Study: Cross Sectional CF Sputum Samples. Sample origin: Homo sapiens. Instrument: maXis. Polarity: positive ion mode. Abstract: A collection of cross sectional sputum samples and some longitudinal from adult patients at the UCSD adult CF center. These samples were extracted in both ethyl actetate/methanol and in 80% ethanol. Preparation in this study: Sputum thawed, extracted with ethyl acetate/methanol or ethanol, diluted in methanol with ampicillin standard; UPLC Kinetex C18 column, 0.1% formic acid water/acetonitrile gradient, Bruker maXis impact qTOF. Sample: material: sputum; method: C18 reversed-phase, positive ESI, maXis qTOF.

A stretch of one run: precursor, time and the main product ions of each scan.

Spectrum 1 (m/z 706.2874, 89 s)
86.096/0.19
133.061/0.38
136.158/0.14
188.068/0.14
199.068/0.30
200.080/0.15
201.122/0.29
217.080/0.43
219.139/0.14
226.743/0.13
227.065/0.27
229.115/0.25
234.106/0.24
235.106/0.19
245.076/1.00
283.091/0.15
306.699/0.14
313.115/0.13
331.126/0.30
340.152/0.15
343.096/0.14
346.131/0.17
358.107/0.13
358.160/0.21
366.137/0.17
414.197/0.13
427.177/0.20
444.207/0.13
455.181/0.21
456.172/0.21
473.184/0.21
500.149/0.14
502.205/0.13
655.144/0.15
688.285/0.17
704.308/0.19

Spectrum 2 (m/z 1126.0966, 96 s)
144.006/0.14
144.078/0.09
156.074/0.09
188.071/0.56
189.067/0.12
190.077/0.11
198.077/0.08
199.080/0.08
203.138/0.08
205.095/1.00
205.120/0.14
206.099/0.17
209.073/0.08
227.073/0.12
269.130/0.07
359.130/0.08
391.188/0.08
415.171/0.11
430.181/0.09
440.183/0.07
497.161/0.07
524.247/0.07
636.393/0.07
641.337/0.07
644.124/0.13
660.359/0.08
661.289/0.08
683.339/0.07
750.252/0.08
755.581/0.09
760.337/0.07
833.207/0.10
922.010/0.29
922.979/0.08
925.034/0.07
1031.628/0.07

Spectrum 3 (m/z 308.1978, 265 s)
96.110/0.08
104.061/0.24
105.068/0.19
110.073/0.18
113.044/0.18
115.052/0.22
117.061/0.19
120.085/0.12
140.052/0.13
140.962/0.14
141.071/1.00
141.998/0.15
142.077/0.39
144.039/0.05
159.086/0.15
167.184/0.11
186.124/0.13
191.068/0.19
200.029/0.17
206.053/0.18
206.083/0.12
218.143/0.14
219.083/0.15
220.861/0.12
233.905/0.11
264.163/0.19
266.105/0.11

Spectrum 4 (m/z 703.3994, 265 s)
86.098/0.15
120.078/0.15
130.065/0.17
132.102/0.15
143.115/0.16
198.011/0.16
215.139/1.00
225.117/0.15
229.148/0.17
231.115/0.14
262.132/0.16
263.101/0.22
263.143/0.15
300.171/0.17
300.209/0.15
305.129/0.24
328.151/0.16
334.145/0.15
336.143/0.15
344.179/0.21
358.276/0.23
371.194/0.15
376.189/0.76
377.192/0.17
423.269/0.16
468.480/0.16
471.263/0.18
485.108/0.17
489.271/0.24
490.270/0.19
507.363/0.15
535.216/0.21
542.227/0.18
571.316/0.16
602.266/0.16
691.830/0.15

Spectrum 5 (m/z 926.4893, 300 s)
120.074/0.08
129.101/0.07
134.999/0.07
152.060/0.08
188.101/0.07
215.103/0.14
232.103/0.07
247.929/0.07
278.123/0.07
281.150/0.11
282.172/0.10
396.178/0.13
478.985/0.07
494.338/0.07
509.256/0.07
625.270/0.07
642.357/0.08
654.346/0.07
709.955/0.07
714.321/0.07
731.182/0.07
786.435/0.14
786.905/0.13
787.405/0.08
793.038/0.08
808.875/0.07
822.962/0.08
827.954/0.07
835.966/0.12
836.454/0.08
913.847/0.07
916.471/0.07
922.006/1.00
923.015/0.58
924.011/0.28
926.486/0.07

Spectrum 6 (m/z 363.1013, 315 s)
80.960/0.16
86.029/0.15
97.992/0.13
111.987/0.11
121.029/0.84
122.029/0.15
129.017/0.16
129.997/0.26
141.068/0.15
183.110/0.12
186.923/0.13
200.027/0.14
212.896/0.13
217.160/0.13
232.009/0.08
233.187/0.12
240.926/0.14
243.099/0.10
243.146/0.13
249.034/0.24
250.017/1.00
251.020/0.18
251.991/0.10
252.016/0.17
299.081/0.09
303.124/0.10
318.107/0.09
339.226/0.07
355.070/0.12

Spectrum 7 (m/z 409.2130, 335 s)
57.963/0.10
99.093/0.07
130.104/0.09
144.037/0.08
160.095/0.10
168.086/0.08
170.982/0.09
172.039/0.70
173.043/0.08
178.030/0.11
185.101/0.10
190.049/1.00
191.052/0.19
197.128/0.10
207.103/0.07
221.071/0.10
229.126/0.12
235.157/0.10
241.077/0.09
254.046/0.08
260.994/0.10
263.082/0.12
281.092/0.18
284.132/0.10
303.120/0.12
308.027/0.10
308.924/0.07
322.022/0.08
335.139/0.17
335.200/0.13
339.219/0.10
350.266/0.09
353.146/0.20
353.222/0.09
354.151/0.12
386.196/0.09

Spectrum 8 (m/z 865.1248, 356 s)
86.098/0.13
110.069/0.15
161.020/0.10
178.083/0.10
198.086/0.11
205.094/0.11
228.129/0.12
274.189/0.10
276.128/0.12
312.035/0.10
316.245/0.15
334.175/0.10
338.125/0.12
384.050/0.11
391.197/0.13
437.193/0.48
449.251/0.10
452.328/0.10
453.165/1.00
454.168/0.47
455.184/0.11
457.182/0.11
508.865/0.09
529.921/0.13
570.134/0.11
582.792/0.11
590.887/0.10
606.803/0.10
642.396/0.14
659.840/0.12
678.894/0.10
684.952/0.12
690.211/0.10
691.000/0.10
733.253/0.10
803.367/0.11

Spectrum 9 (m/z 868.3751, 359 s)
110.079/0.08
111.045/0.07
135.002/0.07
187.107/0.08
187.143/0.12
188.145/0.07
204.084/0.08
217.137/0.09
242.143/0.07
269.939/0.07
293.000/0.07
295.181/0.07
329.286/0.10
332.023/0.07
345.737/0.11
367.744/0.07
371.195/0.07
380.719/0.07
411.215/0.07
413.702/0.08
437.197/0.16
438.194/0.08
453.168/1.00
454.171/0.33
455.175/0.21
496.732/0.07
511.293/0.07
550.312/0.09
606.788/0.08
606.866/0.07
625.319/0.07
643.781/0.08
657.059/0.08
751.380/0.07
760.452/0.08
866.136/0.07

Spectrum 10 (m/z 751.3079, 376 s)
102.056/0.09
110.090/0.07
119.083/0.08
124.076/0.08
125.873/0.08
126.056/0.08
164.925/0.08
173.023/0.08
183.150/0.08
191.134/0.07
203.103/0.07
206.191/0.10
214.075/0.07
242.127/0.08
244.030/0.07
279.291/0.09
310.866/0.08
334.163/0.10
335.215/0.12
337.105/0.40
337.223/0.12
338.107/0.12
338.270/0.08
340.410/0.07
342.209/0.07
404.087/0.07
425.146/0.08
429.032/0.08
437.193/1.00
438.195/0.20
439.198/0.30
477.077/0.09
483.988/0.07
518.235/0.10
576.531/0.07
620.438/0.08

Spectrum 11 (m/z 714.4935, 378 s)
52.063/0.04
78.010/0.04
93.067/0.04
119.088/0.04
121.101/0.07
128.075/0.05
146.982/0.03
148.003/0.03
184.066/0.04
200.227/0.03
210.150/0.04
211.199/0.05
217.137/0.04
231.093/0.03
235.236/0.03
242.294/0.04
243.038/0.04
245.153/0.04
252.273/0.04
262.113/0.04
278.107/0.04
282.280/1.00
283.281/0.26
284.286/0.09
292.894/0.05
294.898/0.04
299.229/0.04
300.137/0.06
300.292/0.09
415.205/0.04
437.192/0.14
438.243/0.04
444.067/0.04
653.076/0.04
671.008/0.04
711.339/0.04

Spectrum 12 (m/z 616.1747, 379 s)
91.055/0.14
95.103/0.13
109.100/0.13
119.083/0.13
121.104/0.12
129.054/0.14
132.118/0.14
135.119/0.17
136.078/0.13
145.056/0.14
155.011/0.13
161.131/0.13
176.991/0.13
177.161/0.12
198.873/0.14
202.116/0.13
231.129/0.14
246.231/0.15
282.280/0.20
283.019/0.30
324.163/0.16
325.191/0.14
337.272/0.89
338.274/0.17
339.325/0.14
418.914/0.14
438.198/0.13
497.148/0.14
498.159/0.28
557.164/0.47
558.165/0.19
558.893/0.12
559.158/0.14
601.282/0.14
614.180/0.13
616.176/1.00

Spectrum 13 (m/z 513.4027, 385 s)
110.069/0.13
116.072/0.15
163.110/0.11
164.104/0.13
209.090/0.13
227.109/0.12
229.111/0.11
229.921/0.13
245.076/0.13
293.136/0.13
297.073/0.13
301.278/0.13
305.124/0.12
311.999/0.14
318.192/0.15
325.212/0.12
336.150/0.13
340.186/0.12
351.819/0.13
358.058/0.11
362.139/0.11
370.336/0.15
370.352/0.11
371.344/0.15
372.360/0.11
398.340/0.22
399.348/0.13
401.195/0.12
401.356/0.12
413.193/0.12
436.280/0.14
468.388/0.24
473.203/0.12
497.392/0.13
511.487/0.11
513.403/1.00

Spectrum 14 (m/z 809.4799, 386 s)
146.977/0.08
155.072/0.10
184.072/0.12
186.084/0.08
205.162/0.11
234.091/0.08
287.146/0.08
299.999/0.09
303.096/0.08
310.207/0.10
323.168/0.08
349.236/0.08
355.947/0.09
357.137/0.09
393.266/0.24
393.311/0.09
394.017/0.08
394.988/0.08
395.138/0.08
395.276/0.93
396.282/0.16
414.681/0.08
437.197/1.00
438.197/0.26
457.225/0.08
462.292/0.08
491.249/0.09
514.972/0.08
524.261/0.09
525.036/0.08
542.310/0.11
544.266/0.10
546.265/0.13
561.250/0.10
589.814/0.08
601.311/0.08

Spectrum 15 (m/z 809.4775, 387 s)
84.082/0.09
86.098/0.09
120.083/0.09
184.074/0.13
191.101/0.08
231.903/0.09
236.026/0.08
258.872/0.08
296.073/0.08
303.127/0.08
323.197/0.08
329.781/0.10
338.271/0.09
339.292/0.08
349.206/0.10
382.353/0.07
392.245/0.14
393.260/0.12
395.130/0.07
395.275/1.00
396.282/0.36
397.263/0.10
405.192/0.08
410.236/0.08
428.295/0.08
437.191/0.94
438.195/0.22
441.264/0.08
455.214/0.07
522.252/0.23
523.261/0.09
529.106/0.10
546.258/0.10
547.260/0.09
657.171/0.08
710.575/0.08

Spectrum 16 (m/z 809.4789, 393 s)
140.057/0.02
184.072/0.07
185.130/0.02
201.122/0.02
215.147/0.02
217.087/0.02
241.083/0.03
248.930/0.02
289.005/0.02
321.227/0.02
324.281/0.03
324.732/0.02
337.107/0.02
378.415/0.02
395.275/1.00
396.278/0.16
397.284/0.03
398.175/0.02
398.280/0.03
400.746/0.02
430.095/0.02
433.246/0.03
435.180/0.03
436.663/0.02
437.193/1.00
437.294/0.02
438.195/0.30
439.203/0.06
464.822/0.02
468.255/0.02
476.273/0.03
498.254/0.02
503.141/0.02
598.390/0.02
622.296/0.02
763.114/0.02

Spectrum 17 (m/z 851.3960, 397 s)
101.096/0.06
201.091/0.06
215.141/0.08
229.078/0.06
252.114/0.07
313.273/0.07
330.200/0.07
339.278/0.07
354.119/0.07
403.217/0.06
433.234/0.12
434.302/0.08
435.185/0.07
437.191/1.00
437.256/0.11
438.193/0.35
439.199/0.09
441.246/0.07
462.301/0.09
463.297/0.06
468.932/0.06
473.225/0.07
476.276/0.11
477.279/0.06
497.410/0.07
498.254/0.07
509.250/0.06
527.307/0.06
542.228/0.06
552.273/0.06
565.128/0.06
608.797/0.06
610.201/0.06
641.922/0.06
807.991/0.07
849.369/0.06

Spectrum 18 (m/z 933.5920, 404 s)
184.080/0.09
209.870/0.12
226.121/0.11
233.173/0.11
239.133/0.11
247.311/0.12
260.150/0.10
272.122/0.11
282.275/0.12
313.271/0.26
339.287/1.00
340.293/0.25
341.289/0.11
366.986/0.13
411.340/0.10
433.232/0.16
433.260/0.09
435.230/0.10
436.282/0.31
448.926/0.09
454.294/0.61
476.276/0.21
480.308/0.65
481.312/0.13
496.347/0.10
497.336/0.16
498.247/0.15
502.771/0.11
515.518/0.12
518.318/0.42
518.397/0.11
546.285/0.12
546.344/0.11
568.317/0.11
790.627/0.10
796.664/0.10

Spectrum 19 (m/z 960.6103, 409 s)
155.008/0.03
184.074/0.20
211.049/0.03
216.068/0.03
284.297/0.03
285.296/0.03
339.289/0.30
339.333/0.04
340.296/0.09
402.052/0.03
418.239/0.03
419.252/0.06
420.290/0.06
422.300/0.03
438.296/0.52
439.301/0.18
459.242/0.04
462.295/0.21
463.296/0.08
466.151/0.03
480.307/1.00
481.311/0.25
482.312/0.11
502.286/0.03
506.290/0.03
507.286/0.03
518.319/0.04
519.323/0.06
522.354/0.28
523.356/0.09
524.290/0.09
524.352/0.05
525.266/0.06
525.300/0.03
544.340/0.05
572.291/0.03

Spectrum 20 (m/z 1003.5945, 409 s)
104.114/0.11
184.071/0.15
258.140/0.08
339.289/0.40
340.291/0.16
341.298/0.09
420.266/0.07
445.241/0.08
461.288/0.09
462.293/0.17
463.306/0.08
480.308/1.00
481.314/0.27
482.265/0.09
488.304/0.07
502.290/0.07
506.307/0.07
507.682/0.08
509.215/0.09
509.259/0.08
522.353/0.45
523.354/0.13
524.273/0.07
525.285/0.10
526.281/0.07
530.388/0.08
544.339/0.08
545.324/0.09
564.986/0.08
568.263/0.12
578.189/0.07
640.472/0.07
650.421/0.08
771.025/0.07
875.552/0.07
913.541/0.07

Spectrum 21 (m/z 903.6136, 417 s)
99.083/0.08
117.091/0.08
139.169/0.10
216.066/0.07
266.287/0.09
267.287/0.11
280.772/0.09
281.982/0.07
284.289/0.13
289.286/0.08
292.297/0.12
292.332/0.07
294.308/0.08
327.287/0.18
390.148/0.07
420.282/0.14
423.292/0.17
424.299/0.08
429.168/0.07
431.436/0.07
438.296/1.00
439.298/0.29
440.308/0.11
442.937/0.07
446.382/0.09
448.317/0.12
449.319/0.07
459.561/0.09
461.278/0.13
464.311/0.98
465.314/0.32
466.326/0.80
467.334/0.16
468.313/0.18
504.346/0.09
625.516/0.07

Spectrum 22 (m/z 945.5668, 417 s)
182.081/0.11
202.110/0.10
215.202/0.09
339.290/0.26
365.299/0.14
390.269/0.09
417.237/0.11
417.434/0.10
425.240/0.16
438.296/0.33
439.299/0.18
439.329/0.13
460.279/0.26
462.294/0.20
463.374/0.11
464.310/1.00
466.322/0.19
480.317/0.40
480.340/0.56
481.312/0.11
481.353/0.21
482.260/0.30
482.329/0.12
482.358/0.23
486.290/0.14
502.348/0.12
504.352/0.11
507.268/0.47
508.276/0.52
509.279/0.12
509.349/0.10
510.288/0.14
512.272/0.13
522.344/0.11
943.977/0.11
945.557/0.18

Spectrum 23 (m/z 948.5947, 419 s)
155.010/0.09
185.937/0.08
242.963/0.06
254.941/0.06
292.755/0.06
310.313/0.07
332.182/0.06
333.158/0.06
339.292/0.07
340.292/0.06
420.275/0.07
438.297/0.14
439.291/0.10
443.249/0.24
444.261/0.06
446.310/0.07
447.247/0.06
460.275/0.13
463.650/0.06
464.313/0.66
465.317/0.28
466.326/0.17
480.310/0.09
480.353/0.09
481.326/0.11
482.261/0.07
486.294/1.00
486.371/0.10
487.298/0.32
488.309/0.16
490.292/0.11
507.266/0.08
508.272/0.18
509.286/0.09
725.388/0.07
922.987/0.06

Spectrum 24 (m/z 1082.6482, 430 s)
156.984/0.03
216.066/0.03
290.196/0.03
293.248/0.02
310.307/0.04
315.136/0.02
323.880/0.03
339.290/0.04
341.305/1.00
341.359/0.04
342.308/0.24
343.315/0.04
344.320/0.02
389.272/0.02
399.433/0.03
408.270/0.02
417.302/0.02
422.281/0.03
453.352/0.03
462.330/0.03
464.314/0.03
480.117/0.02
480.311/0.05
481.303/0.03
482.325/0.68
483.324/0.23
490.346/0.02
516.318/0.04
524.312/0.03
559.340/0.03
583.321/0.03
623.315/0.03
645.295/0.03
667.285/0.02
671.394/0.02
765.540/0.03

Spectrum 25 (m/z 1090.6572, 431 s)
155.010/0.04
179.183/0.03
199.069/0.03
216.065/0.03
238.233/0.04
246.149/0.03
282.015/0.03
318.318/0.06
322.368/0.04
336.322/0.05
342.307/0.06
343.310/0.03
353.305/0.05
354.306/0.04
472.312/0.03
474.334/0.03
476.308/0.05
482.331/0.03
487.307/0.03
487.809/0.03
490.126/0.03
490.232/0.03
490.328/1.00
490.676/0.03
491.330/0.24
491.397/0.04
491.825/0.03
492.335/0.05
493.333/0.03
494.322/0.24
495.327/0.09
504.306/0.03
569.389/0.03
624.324/0.04
741.517/0.03
768.594/0.03

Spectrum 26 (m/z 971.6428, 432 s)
198.047/0.03
318.313/0.03
332.171/0.03
336.328/0.04
341.303/1.00
342.306/0.36
343.311/0.06
353.302/0.07
435.292/0.03
443.857/0.04
444.263/0.03
452.397/0.03
462.298/0.03
472.325/0.06
476.317/0.05
480.309/0.03
482.240/0.03
482.325/0.35
482.411/0.03
483.323/0.14
484.330/0.04
486.285/0.04
490.327/0.48
490.425/0.03
491.331/0.14
492.337/0.07
493.317/0.03
494.325/0.12
495.330/0.04
504.310/0.03
516.301/0.03
517.302/0.03
521.302/0.03
623.312/0.04
650.233/0.03
969.658/0.03

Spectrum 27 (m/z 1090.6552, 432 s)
142.026/0.04
173.023/0.07
179.174/0.04
199.173/0.04
216.060/0.04
275.724/0.04
318.310/0.05
332.298/0.05
341.305/0.06
342.311/0.04
343.308/0.04
344.308/0.05
353.302/0.15
354.321/0.04
373.043/0.04
434.277/0.04
454.923/0.04
472.322/0.07
482.324/0.11
486.269/0.04
490.327/1.00
490.419/0.05
491.331/0.30
491.420/0.04
492.328/0.08
493.340/0.05
494.322/0.14
495.231/0.04
495.327/0.07
509.313/0.04
516.299/0.06
548.298/0.08
649.427/0.04
728.282/0.04
766.566/0.04
769.611/0.04

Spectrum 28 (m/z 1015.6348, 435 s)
155.010/0.13
168.044/0.06
173.028/0.06
260.057/0.06
267.264/0.07
271.116/0.07
295.174/0.07
321.152/0.07
335.087/0.10
336.321/0.06
341.303/0.28
353.312/0.07
375.839/0.06
413.969/0.06
429.205/0.09
436.687/0.06
441.001/0.07
445.249/0.06
472.325/0.10
476.321/0.11
483.330/0.06
484.322/0.06
490.325/1.00
491.331/0.33
492.330/0.12
494.328/0.18
494.414/0.07
504.368/0.06
527.313/0.10
532.345/0.08
533.287/0.11
548.290/0.12
549.296/0.08
600.229/0.06
601.355/0.06
624.320/0.07

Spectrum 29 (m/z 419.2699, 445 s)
98.987/0.14
120.078/0.10
127.036/0.31
136.075/0.11
140.076/0.11
141.075/0.10
147.045/0.13
149.057/0.14
157.029/0.12
157.099/0.12
162.099/0.13
175.108/0.14
178.120/0.13
184.085/0.12
188.928/0.14
193.118/0.10
223.044/0.15
224.135/0.11
226.208/0.16
227.187/0.15
227.972/0.11
262.113/0.12
271.975/0.10
276.230/0.12
278.136/0.12
297.282/0.14
324.882/0.10
359.142/0.10
359.349/0.11
360.200/0.15
369.194/0.11
371.256/0.10
371.394/0.12
374.246/0.14
399.302/0.10
419.274/1.00

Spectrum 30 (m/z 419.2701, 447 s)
105.034/0.44
111.060/0.82
115.072/0.63
117.025/0.39
119.050/0.74
134.095/0.45
135.124/0.61
136.078/1.00
141.097/0.65
144.042/0.54
147.124/0.46
149.135/0.57
155.011/0.49
156.014/0.53
163.115/0.48
181.098/0.51
204.130/0.45
216.985/0.39
223.053/0.50
253.160/0.44
253.182/0.38
257.103/0.54
273.981/0.44
285.263/0.53
293.133/0.54
297.279/0.37
298.308/0.35
319.072/0.36
333.150/0.49
338.184/0.43
355.186/0.45
357.235/0.43
374.827/0.34
377.197/0.57
391.385/0.37
417.296/0.60

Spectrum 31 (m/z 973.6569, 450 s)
106.048/0.09
106.111/0.09
175.932/0.08
216.065/0.10
244.083/0.08
294.314/0.12
344.264/0.08
361.191/0.08
367.321/0.46
369.324/0.08
371.425/0.08
418.947/0.10
445.257/0.08
448.325/0.08
450.229/0.08
466.329/0.88
467.333/0.25
488.310/0.15
489.307/0.10
490.328/0.15
491.325/0.11
492.320/0.13
504.299/0.15
505.305/0.11
508.340/0.58
508.398/0.12
509.347/0.30
510.293/1.00
510.351/0.18
511.301/0.16
512.294/0.10
512.363/0.10
512.431/0.08
548.290/0.08
844.377/0.08
971.642/0.08

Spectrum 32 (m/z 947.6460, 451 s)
139.146/0.07
142.031/0.08
155.011/0.10
216.062/0.07
230.111/0.08
294.319/0.12
295.321/0.07
310.310/0.14
312.323/0.19
312.360/0.08
318.738/0.08
341.304/0.52
342.305/0.15
381.880/0.07
411.239/0.08
418.890/0.07
421.272/0.07
445.269/0.12
448.321/0.20
449.315/0.13
464.314/0.18
465.320/0.08
466.329/0.98
467.327/0.32
468.337/0.14
482.322/1.00
483.326/0.28
483.390/0.08
484.327/0.09
488.310/0.31
489.312/0.10
490.326/0.14
491.330/0.07
504.303/0.08
628.555/0.08
927.576/0.10

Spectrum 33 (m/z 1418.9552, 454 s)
427.243/0.09
466.276/0.09
466.332/0.62
467.327/0.46
475.325/0.12
482.246/0.10
482.310/0.10
483.333/0.10
487.981/0.12
488.312/0.76
489.319/0.28
490.339/0.10
492.951/0.10
494.348/0.11
505.324/0.09
508.337/0.09
509.363/0.19
789.634/0.11
931.654/0.20
932.631/0.20
933.655/0.17
933.793/0.09
948.651/0.11
950.603/0.10
951.578/0.10
953.630/1.00
953.723/0.20
953.806/0.09
954.640/0.59
955.641/0.44
956.650/0.12
959.649/0.11
960.725/0.10
969.482/0.10
974.665/0.11
979.634/0.11

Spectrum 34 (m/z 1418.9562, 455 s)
152.182/0.13
207.851/0.12
221.145/0.12
236.754/0.20
363.772/0.13
423.381/0.12
466.328/0.64
466.372/0.12
468.328/0.26
469.333/0.12
488.311/0.77
489.318/0.39
490.330/0.17
490.373/0.13
494.367/0.19
732.559/0.16
903.745/0.13
916.741/0.13
931.565/0.12
931.659/0.20
932.658/0.14
933.687/0.16
947.654/0.21
952.535/0.15
952.639/0.14
952.793/0.20
953.640/1.00
954.626/0.88
955.649/0.27
955.734/0.16
957.667/0.15
957.726/0.15
957.849/0.20
958.653/0.13
1386.104/0.12
1418.950/0.21

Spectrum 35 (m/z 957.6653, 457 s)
119.063/0.02
142.030/0.03
155.011/0.04
173.021/0.04
198.055/0.07
237.122/0.05
312.331/0.04
313.332/0.04
320.327/0.02
338.342/0.02
418.308/0.02
423.289/0.03
427.250/0.03
427.280/0.02
445.269/0.07
448.319/0.02
451.313/0.03
466.329/0.92
467.333/0.22
468.338/0.05
469.385/0.02
474.332/0.07
475.345/0.03
476.354/0.02
488.311/0.43
489.312/0.24
490.320/0.05
491.334/0.03
492.344/1.00
492.464/0.02
493.347/0.31
494.358/0.24
495.355/0.05
496.341/0.03
846.462/0.02

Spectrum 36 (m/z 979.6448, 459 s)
96.026/0.02
137.132/0.02
198.053/0.03
244.126/0.02
312.326/0.03
320.328/0.04
338.342/0.10
375.246/0.02
392.294/0.02
445.273/0.04
446.122/0.02
446.271/0.04
448.317/0.03
449.296/0.03
449.328/0.02
466.329/0.22
467.337/0.10
471.279/0.08
474.336/0.04
484.338/0.03
488.309/0.22
489.306/0.05
490.329/0.05
492.344/1.00
493.347/0.19
493.439/0.02
508.372/0.04
509.372/0.03
510.291/0.06
510.389/0.02
514.326/0.26
515.327/0.11
516.328/0.03
518.328/0.06
536.291/0.03
921.997/0.02

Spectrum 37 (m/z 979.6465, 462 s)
86.105/0.07
120.081/0.06
140.064/0.06
142.024/0.05
155.014/0.05
173.021/0.05
257.154/0.05
307.207/0.07
319.115/0.05
320.338/0.09
322.254/0.06
338.338/0.09
342.301/0.08
429.254/0.05
445.272/0.07
445.299/0.09
466.326/0.52
467.337/0.14
468.330/0.13
469.294/0.06
471.277/0.08
472.296/0.06
474.330/0.09
488.307/0.36
490.328/0.07
492.344/1.00
493.349/0.22
510.293/0.07
510.353/0.07
511.300/0.06
514.326/0.35
515.327/0.26
516.342/0.05
536.305/0.09
536.425/0.05
692.616/0.05

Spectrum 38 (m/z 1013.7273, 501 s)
155.008/0.06
219.175/0.02
340.357/0.02
348.359/0.03
366.369/0.03
452.329/0.03
473.307/0.03
477.347/0.03
494.359/0.66
495.362/0.19
496.369/0.11
497.369/0.03
502.363/0.09
503.361/0.03
504.384/0.03
516.342/0.12
517.347/0.07
518.355/0.06
520.375/1.00
521.378/0.41
521.445/0.04
522.385/0.11
522.466/0.03
523.397/0.03
524.402/0.02
542.351/0.02
565.345/0.02

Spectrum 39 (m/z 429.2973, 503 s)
92.006/0.03
93.071/0.06
109.091/0.08
118.085/0.09
119.087/0.06
120.080/0.17
121.102/0.09
131.915/0.08
139.116/0.10
144.831/0.07
149.130/0.08
150.098/0.10
166.079/0.10
177.134/0.05
183.092/0.07
184.072/0.09
202.167/0.07
204.076/0.09
205.185/0.04
212.056/0.07
233.216/0.03
268.273/0.06
282.897/0.08
293.211/0.06
309.081/0.06
310.295/0.04
318.263/0.08
321.135/0.06
364.402/0.04
368.336/0.03
410.108/0.06
429.296/1.00

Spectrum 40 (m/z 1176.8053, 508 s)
156.072/0.03
198.058/0.03
242.146/0.03
293.109/0.03
326.210/0.04
349.366/0.03
357.059/0.03
364.387/0.03
366.374/0.04
383.352/0.03
415.403/0.03
430.289/0.03
444.315/0.03
477.344/0.03
490.237/0.03
500.314/0.03
502.364/0.03
503.454/0.03
512.729/0.03
520.151/0.04
520.376/1.00
521.264/0.03
521.380/0.28
522.389/0.17
524.387/0.03
559.190/0.03
565.346/0.03
601.449/0.03
632.644/0.03
681.419/0.03
734.552/0.03
768.589/0.03
778.596/0.03
810.681/0.03
811.598/0.03
822.514/0.03
